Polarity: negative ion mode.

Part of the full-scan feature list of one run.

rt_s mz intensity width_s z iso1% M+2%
418 497.334 1.5e6 3 - - -
418 221.082 1.4e6 4 - - -
418 275.056 1.4e6 7 - - -
418 165.978 1.1e6 3 - - -
418 215.038 1.1e6 4 - - -
418 189.040 9.0e5 3 - - -
418 188.071 8.9e5 4 - - -
418 369.119 8.4e5 3 - - -
418 209.081 2.2e6 6 - - -
418 232.061 1.6e6 4 - - -
418 465.208 1.2e6 3 - - -
418 259.061 1.1e6 6 - - -
418 197.043 1.0e6 4 - - -
418 429.118 9.0e5 5 - - -
419 271.061 6.6e6 4 1 20 -
419 199.058 6.3e6 4 - - -
419 271.070 2.9e6 6 - - -
419 246.038 1.2e6 3 - - -
419 195.066 1.1e6 7 - - -
419 351.215 1.1e6 5 - - -
419 109.029 1.0e6 10 - - -
419 128.959 9.8e5 6 - - -
419 179.071 9.7e5 7 - - -
419 397.221 5.4e6 4 1 19 -
419 107.049 4.7e6 6 1 11 -
419 119.049 4.3e6 9 - - -
419 147.044 4.3e6 8 - - -
419 135.044 2.1e6 8 - - -
419 214.145 1.9e6 13 - - -
419 164.035 1.6e6 7 - - -
419 295.091 1.4e6 7 - - -
419 208.098 1.2e6 9 - - -
419 213.994 1.2e6 2 - - -
419 269.046 1.2e6 5 - - -
419 125.023 1.1e6 8 - - -
419 299.056 1.1e6 5 - - -
419 204.066 1.1e6 9 - - -
419 194.082 1.0e6 8 - - -
419 92.050 9.5e5 5 - - -
419 257.176 8.4e5 20 - - -
